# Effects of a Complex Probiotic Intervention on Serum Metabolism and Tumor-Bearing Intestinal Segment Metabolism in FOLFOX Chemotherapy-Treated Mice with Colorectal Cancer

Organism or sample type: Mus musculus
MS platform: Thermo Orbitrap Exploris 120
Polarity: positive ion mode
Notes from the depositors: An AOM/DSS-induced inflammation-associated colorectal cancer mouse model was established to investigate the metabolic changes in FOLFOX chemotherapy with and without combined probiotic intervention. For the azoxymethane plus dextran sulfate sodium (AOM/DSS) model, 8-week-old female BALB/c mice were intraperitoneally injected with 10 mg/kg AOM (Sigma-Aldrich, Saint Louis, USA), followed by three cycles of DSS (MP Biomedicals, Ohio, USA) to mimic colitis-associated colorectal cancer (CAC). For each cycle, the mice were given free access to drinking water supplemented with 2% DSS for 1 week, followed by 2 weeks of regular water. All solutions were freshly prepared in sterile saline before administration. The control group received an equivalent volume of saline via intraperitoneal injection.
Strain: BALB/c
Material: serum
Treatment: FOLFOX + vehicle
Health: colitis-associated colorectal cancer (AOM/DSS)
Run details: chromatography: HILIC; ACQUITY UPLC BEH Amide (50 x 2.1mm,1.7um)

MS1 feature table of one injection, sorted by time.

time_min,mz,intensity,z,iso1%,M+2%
3.71,152.032,4.7e5,-,-,-
3.71,192.098,2.9e5,-,-,-
3.71,148.074,2.7e5,-,-,-
3.71,253.015,2.4e5,-,-,-
3.71,430.162,1.9e5,-,-,-
3.71,213.022,1.7e5,-,-,-
3.71,229.119,1.4e5,-,-,-
3.71,276.196,1.3e5,-,-,-
3.71,375.099,1.2e5,-,-,-
3.71,295.025,1.0e5,-,-,-
3.71,167.022,9.6e4,-,-,-
3.71,166.086,9.5e4,-,-,-
3.71,110.071,7.6e4,-,-,-
3.71,91.050,7.5e4,-,-,-
3.71,272.126,7.2e4,-,-,-
3.71,402.099,6.5e4,-,-,-
3.71,110.060,6.3e4,-,-,-
3.71,131.047,6.3e4,-,-,-
3.71,337.143,5.8e4,-,-,-
3.71,178.058,5.0e4,-,-,-
3.71,403.965,4.5e4,-,-,-
3.72,214.107,3.2e5,-,-,-
3.72,527.144,2.6e5,-,-,-
3.72,259.139,2.2e5,-,-,-
3.72,381.074,1.3e5,-,-,-
3.72,247.128,1.3e5,-,-,-
3.72,84.064,5.7e4,-,-,-
3.72,193.134,4.9e4,-,-,-
3.73,118.086,2.4e6,-,-,-
3.73,101.060,6.7e5,-,-,-
3.73,132.102,6.2e5,-,-,-
3.73,365.070,4.6e5,-,-,-
3.73,100.076,3.3e5,-,-,-
3.73,616.193,2.7e5,-,-,-
3.73,570.458,8.1e4,-,-,-
3.74,705.246,3.0e6,1,22,-
3.74,432.222,6.6e5,1,13,-
3.74,559.178,6.3e5,-,-,-
3.74,124.997,4.8e5,-,-,-
3.74,492.669,4.6e5,-,-,-
3.74,464.117,3.4e5,-,-,-
3.74,161.130,3.3e5,-,-,-
3.74,533.121,2.4e5,-,-,-
3.74,638.147,2.0e5,-,-,-
3.74,198.974,1.8e5,-,-,-
3.74,611.185,1.7e5,-,-,-
3.74,302.073,1.6e5,-,-,-
3.74,614.484,1.6e5,-,-,-
3.74,205.086,1.3e5,-,-,-
3.74,70.023,1.2e5,-,-,-
3.74,421.132,1.2e5,-,-,-
3.74,200.023,9.3e4,-,-,-
3.75,262.103,3.0e6,-,-,-
3.75,284.107,2.9e6,1,7,-
3.75,780.283,2.6e6,-,-,-
3.75,404.131,2.5e6,1,19,-
3.75,336.088,2.5e6,-,-,-
3.75,622.173,2.0e6,1,18,-
3.75,386.120,1.6e6,1,15,-
3.75,384.066,1.6e6,1,15,-
3.75,483.187,1.5e6,-,-,-
3.75,125.000,1.5e6,-,-,-
3.75,521.143,1.2e6,-,-,-
3.75,521.182,1.2e6,-,-,-
3.75,501.197,1.1e6,-,-,-
3.75,539.154,9.8e5,-,-,-
3.75,283.110,7.7e5,-,-,-
3.75,261.605,7.7e5,-,-,-
3.75,426.113,6.3e5,-,-,-
3.75,403.135,6.2e5,-,-,-
3.75,240.099,5.4e5,-,-,-
3.75,385.124,5.0e5,-,-,-
3.75,71.072,4.7e5,-,-,-
3.75,673.220,4.0e5,-,-,-
3.75,86.095,3.9e5,-,-,-
3.75,344.073,3.8e5,-,-,-
3.75,360.124,3.7e5,-,-,-
3.75,383.069,3.7e5,-,-,-
3.75,86.097,3.2e5,-,-,-
3.75,98.985,3.1e5,-,-,-
3.75,98.982,2.7e5,-,-,-
3.75,368.110,2.4e5,-,-,-
3.75,71.073,2.2e5,-,-,-
3.75,165.051,2.1e5,-,-,-
3.75,236.993,1.9e5,-,-,-
3.75,266.097,1.8e5,-,-,-
3.75,167.011,1.4e5,-,-,-
3.75,496.340,1.3e5,-,-,-
3.75,145.097,1.2e5,-,-,-
3.77,473.143,8.7e5,-,-,-
3.77,189.123,6.9e5,-,-,-
3.77,420.100,5.2e5,-,-,-
3.77,491.153,4.6e5,-,-,-
3.77,440.061,4.5e5,-,-,-
3.77,590.146,3.2e5,-,-,-
3.77,225.100,2.3e5,-,-,-
3.77,318.077,2.1e5,-,-,-
3.77,400.116,2.0e5,-,-,-
3.77,244.095,1.8e5,-,-,-
3.77,227.081,1.7e5,-,-,-
3.77,526.432,1.0e5,-,-,-
3.77,540.447,6.8e4,-,-,-
3.78,286.151,3.1e6,1,11,-
3.78,266.076,1.3e6,-,-,-
3.78,416.117,6.0e5,-,-,-
3.78,188.992,5.7e5,-,-,-
3.78,282.050,5.4e5,-,-,-
3.78,400.196,4.0e5,-,-,-
3.78,353.030,1.6e5,-,-,-
3.78,217.155,1.5e5,-,-,-
3.78,188.176,1.3e5,-,-,-
3.79,302.160,2.8e6,-,-,-
3.79,120.066,8.5e5,-,-,-
3.79,140.002,4.5e5,-,-,-
3.79,346.186,2.8e5,-,-,-
3.79,175.108,2.7e5,-,-,-
3.79,388.160,2.0e5,-,-,-
3.79,184.980,2.0e5,-,-,-
3.79,190.119,1.9e5,-,-,-
3.79,126.103,9.4e4,-,-,-
3.79,85.048,8.0e4,-,-,-
3.79,100.087,7.5e4,-,-,-
3.79,276.018,6.6e4,-,-,-
3.79,160.097,6.0e4,-,-,-
3.79,171.077,5.7e4,-,-,-
3.79,457.162,5.7e4,-,-,-
3.80,169.058,2.8e6,1,7,-
3.80,334.186,8.3e5,-,-,-
3.80,216.063,7.8e5,-,-,-
3.80,185.032,5.9e5,-,-,-
3.80,106.050,3.8e5,-,-,-
3.80,238.045,3.0e5,-,-,-
3.80,152.032,2.6e5,-,-,-
3.80,147.084,2.0e5,-,-,-
3.80,430.162,1.9e5,1,26,-
3.80,147.069,1.9e5,-,-,-
3.80,87.055,1.2e5,-,-,-
3.80,125.082,1.1e5,-,-,-
3.80,212.101,1.1e5,-,-,-
3.80,198.053,9.4e4,-,-,-
3.80,426.246,8.6e4,-,-,-
3.80,147.087,8.5e4,-,-,-
3.80,446.136,7.2e4,-,-,-
3.80,98.975,6.9e4,-,-,-
3.80,132.054,6.5e4,-,-,-
3.80,171.089,6.2e4,-,-,-
3.80,304.061,5.6e4,-,-,-
3.80,188.035,5.2e4,-,-,-
3.80,187.031,4.4e4,-,-,-
3.81,172.083,2.4e5,-,-,-
3.81,260.027,2.4e5,-,-,-
3.81,176.092,2.3e5,-,-,-
3.81,147.070,2.1e5,-,-,-
3.81,365.106,1.4e5,-,-,-
3.81,211.144,5.6e4,-,-,-
3.83,332.171,1.6e6,1,16,-
3.83,225.207,4.3e5,-,-,-
3.83,70.065,1.2e5,-,-,-
3.83,253.015,9.8e4,-,-,-
3.83,96.056,9.0e4,-,-,-
3.83,265.116,8.5e4,-,-,-
3.83,159.088,8.0e4,-,-,-
3.83,213.023,7.9e4,-,-,-
3.83,234.918,6.4e4,-,-,-
3.83,168.946,5.9e4,-,-,-
3.83,136.048,4.5e4,-,-,-
3.84,288.144,1.0e6,-,-,-
3.84,220.067,1.3e5,-,-,-
3.84,141.077,1.3e5,-,-,-
3.84,255.065,1.0e5,-,-,-
3.84,139.062,1.0e5,-,-,-
3.84,429.211,8.4e4,-,-,-
3.84,130.057,6.1e4,-,-,-
3.84,165.066,6.0e4,-,-,-
3.84,233.113,5.6e4,-,-,-
3.84,310.236,4.6e4,-,-,-
3.84,274.910,4.4e4,-,-,-
3.84,298.000,4.4e4,-,-,-
3.84,208.156,4.3e4,-,-,-
3.85,176.103,2.1e6,1,6,2
3.85,159.077,7.4e5,1,6,-
3.85,192.098,2.6e5,-,-,-
3.85,310.154,1.0e5,-,-,-
3.85,158.165,5.9e4,-,-,-
3.85,482.406,5.9e4,-,-,-
3.85,114.077,5.6e4,-,-,-
3.85,414.271,5.1e4,-,-,-
3.85,224.128,4.9e4,-,-,-
3.85,749.394,4.7e4,-,-,-
3.87,198.085,1.4e6,1,7,-
3.87,383.204,3.9e5,1,18,-
3.87,113.082,2.2e5,-,-,-
3.87,177.025,5.6e4,-,-,-
3.88,154.074,3.0e6,-,-,-
3.88,148.061,3.0e6,1,5,-
3.88,418.193,9.4e5,-,-,-
3.88,214.059,4.5e5,-,-,-
3.88,102.055,4.0e5,-,-,-
3.88,136.064,3.9e5,-,-,-
3.88,357.214,3.5e5,1,18,-
3.88,157.061,3.3e5,-,-,-
3.88,197.053,2.4e5,-,-,-
3.88,89.055,2.2e5,-,-,-
3.88,214.006,1.7e5,-,-,-
3.88,375.099,1.6e5,-,-,-
3.88,220.020,1.4e5,-,-,-
3.88,192.024,1.4e5,-,-,-
3.88,107.066,1.3e5,-,-,-
3.88,402.099,9.3e4,-,-,-
3.88,388.071,9.0e4,-,-,-
3.88,382.057,8.4e4,-,-,-
3.88,153.071,7.7e4,-,-,-
3.88,149.058,7.1e4,-,-,-
3.88,167.022,7.1e4,-,-,-
3.88,360.076,6.3e4,-,-,-
3.88,366.089,6.1e4,-,-,-
3.88,178.059,5.4e4,-,-,-
3.88,176.116,5.1e4,-,-,-
3.88,229.129,4.4e4,-,-,-
3.89,290.135,8.2e5,1,12,-
3.89,707.421,5.1e5,1,39,8
3.89,203.139,3.0e5,-,-,-
3.89,304.176,1.8e5,-,-,-
3.89,312.117,1.3e5,-,-,-
3.89,354.214,6.2e4,-,-,-
3.89,158.118,5.9e4,-,-,-
3.89,309.130,5.9e4,-,-,-
3.89,636.384,5.8e4,-,-,-
3.91,218.125,1.9e5,-,-,-
3.91,729.403,5.4e4,-,-,-
3.92,176.067,3.9e5,-,-,-
3.92,355.012,3.9e5,-,-,-
3.92,247.093,2.9e5,-,-,-
3.92,156.102,2.4e5,-,-,-
3.92,376.196,9.7e4,-,-,-
3.92,343.162,8.8e4,-,-,-
3.92,92.037,5.9e4,-,-,-
3.94,359.125,4.2e5,-,-,-
3.94,189.160,3.7e5,-,-,-
3.94,320.134,2.3e5,-,-,-
3.94,505.225,1.7e5,-,-,-
3.94,281.049,1.5e5,-,-,-
3.94,157.170,7.8e4,-,-,-
3.94,289.072,6.7e4,-,-,-
3.94,225.121,6.4e4,-,-,-
3.95,184.073,9.1e5,-,-,-
3.95,256.095,6.2e5,1,14,-
3.95,278.077,4.0e5,-,-,-
3.95,266.160,1.5e5,-,-,-
3.95,288.088,1.2e5,-,-,-
3.95,294.051,1.2e5,-,-,-
3.95,220.118,1.1e5,-,-,-
3.95,298.188,5.3e4,-,-,-
3.95,272.172,5.2e4,-,-,-
3.95,315.087,5.2e4,-,-,-
3.96,222.080,6.9e5,-,-,-
3.96,158.093,1.2e5,-,-,-
3.96,91.050,8.1e4,-,-,-
3.96,260.172,8.0e4,-,-,-
3.96,303.130,5.8e4,-,-,-
3.98,219.098,4.0e5,-,-,-
3.98,162.076,2.5e5,-,-,-
3.98,141.066,5.4e4,-,-,-
3.99,468.293,4.6e5,1,24,-
3.99,252.157,6.1e4,-,-,-
4.00,245.114,2.8e5,-,-,-
4.00,263.112,1.3e5,-,-,-
4.00,121.069,1.2e5,-,-,-
4.00,338.145,1.2e5,-,-,-
4.00,197.140,1.2e5,-,-,-
4.00,137.108,1.1e5,-,-,-
4.00,262.982,6.0e4,-,-,-
4.00,242.127,5.4e4,-,-,-
4.02,213.124,7.8e5,1,11,-
4.02,350.181,5.7e5,-,-,-
4.02,308.091,3.1e5,-,-,-
4.02,286.140,2.4e5,-,-,-
4.02,203.150,1.3e5,-,-,-
4.02,107.967,1.0e5,-,-,-
4.02,330.073,7.7e4,-,-,-
4.02,199.991,4.5e4,-,-,-
4.03,246.156,1.8e5,-,-,-
4.03,246.145,1.8e5,-,-,-
4.03,285.167,1.0e5,-,-,-
4.03,248.113,4.8e4,-,-,-
4.05,301.141,1.1e5,1,23,-
4.05,266.106,4.3e4,-,-,-
4.06,227.114,5.4e5,-,-,-
4.06,245.125,2.5e5,-,-,-
4.06,266.173,1.1e5,-,-,-
4.06,249.096,9.9e4,-,-,-
4.06,232.129,7.0e4,-,-,-
4.06,316.188,6.9e4,-,-,-
4.07,229.119,2.8e6,1,12,-
4.07,156.077,1.7e6,1,7,-
4.07,122.081,5.9e5,-,-,-
4.07,289.126,4.1e5,-,-,-
4.07,133.097,2.5e5,-,-,-
4.07,275.135,1.7e5,-,-,-
4.07,250.178,1.6e5,-,-,-
4.07,174.099,8.8e4,-,-,-
4.09,751.411,2.1e5,1,34,-
4.09,227.064,4.6e4,-,-,-
4.10,205.082,1.9e6,1,8,-
4.10,249.108,2.7e5,-,-,-
4.10,295.095,2.3e5,-,-,-
4.10,231.098,2.2e5,-,-,-
4.10,188.055,2.1e5,-,-,-
4.10,374.145,1.5e5,-,-,-
4.10,289.151,5.8e4,-,-,-
4.11,134.045,3.7e5,-,-,-
4.11,133.061,3.5e5,-,-,-
4.11,146.981,2.8e5,-,-,-
4.11,242.079,2.5e5,-,-,-
4.11,290.135,1.9e5,-,-,-
4.11,88.039,1.1e5,-,-,-
4.11,218.975,9.6e4,-,-,-
4.11,332.157,8.3e4,-,-,-
4.11,116.034,5.7e4,-,-,-
4.11,133.134,5.2e4,-,-,-
4.11,82.065,4.7e4,-,-,-
4.11,306.130,4.5e4,-,-,-
4.11,89.055,4.5e4,-,-,-
4.13,144.982,5.5e5,-,-,-
4.13,310.176,5.4e5,1,18,-
4.13,276.196,5.2e5,1,17,-
4.13,137.983,4.0e5,-,-,-
4.13,158.913,1.9e5,-,-,-
4.13,120.957,1.5e5,-,-,-
4.13,220.916,1.5e5,-,-,-
4.13,257.933,1.5e5,-,-,-
4.13,376.209,1.2e5,2,50,-
4.13,277.180,1.0e5,-,-,-
4.13,240.906,9.8e4,-,-,-
4.13,340.865,7.2e4,-,-,-
4.13,191.066,7.1e4,-,-,-
4.13,234.185,6.6e4,-,-,-
4.13,100.039,4.9e4,-,-,-
4.13,121.966,4.6e4,-,-,-
4.13,339.345,4.4e4,-,-,-
4.14,128.071,1.7e6,1,7,-
4.14,142.939,7.2e5,-,-,-
4.14,333.141,5.8e5,-,-,-
4.14,144.066,2.7e5,-,-,-
4.14,288.254,2.3e5,1,17,-
4.14,244.191,1.2e5,-,-,-
4.14,212.165,7.2e4,-,-,-
4.14,294.836,6.2e4,-,-,-
4.14,312.155,5.5e4,-,-,-
4.14,377.882,4.8e4,-,-,-
4.14,264.884,4.8e4,-,-,-
4.15,175.071,8.2e5,-,-,-
4.15,226.084,7.6e5,-,-,-
4.15,298.101,6.2e5,1,10,-
4.15,262.888,5.4e5,-,-,-
4.15,213.087,2.2e5,-,-,-
4.15,114.055,1.4e5,-,-,-
4.15,226.180,1.3e5,-,-,-
4.15,418.051,1.3e5,-,-,-
4.15,202.071,1.2e5,-,-,-
4.15,155.046,7.8e4,-,-,-
4.15,168.066,7.4e4,-,-,-
4.15,414.786,7.2e4,-,-,-
4.15,196.061,5.6e4,-,-,-
4.15,230.175,5.5e4,-,-,-
4.15,228.098,5.3e4,-,-,-
4.15,89.035,4.9e4,-,-,-
4.15,400.808,4.7e4,-,-,-
4.15,202.107,4.3e4,-,-,-
4.16,235.093,9.3e5,1,9,-
4.16,259.093,2.8e5,-,-,-
4.16,337.143,1.8e5,-,-,-
4.16,148.074,1.6e5,-,-,-
4.16,166.086,1.4e5,-,-,-
4.16,336.087,1.3e5,-,-,-
4.16,496.340,1.2e5,-,-,-
4.16,166.054,1.2e5,-,-,-
4.16,309.130,1.2e5,-,-,-
4.16,300.844,1.1e5,-,-,-
4.16,132.066,1.1e5,-,-,-
4.16,441.187,9.6e4,-,-,-
4.16,164.046,9.2e4,-,-,-
4.16,703.575,9.1e4,-,-,-
4.16,524.372,8.7e4,-,-,-
4.16,142.061,8.2e4,-,-,-
4.16,182.081,7.9e4,-,-,-
4.16,758.570,7.8e4,1,45,-
4.16,408.180,6.8e4,-,-,-
4.16,85.048,6.7e4,-,-,-
4.16,263.124,5.2e4,-,-,-
4.16,310.132,4.5e4,-,-,-
4.16,288.119,4.4e4,-,-,-
4.18,176.103,8.8e5,1,6,-
4.18,305.146,5.4e5,1,11,-
4.18,164.921,1.8e5,-,-,-
4.18,284.870,1.6e5,-,-,-
4.18,314.075,1.0e5,-,-,-
4.18,150.058,5.8e4,-,-,-
4.18,306.852,5.3e4,-,-,-
4.18,138.078,5.2e4,-,-,-
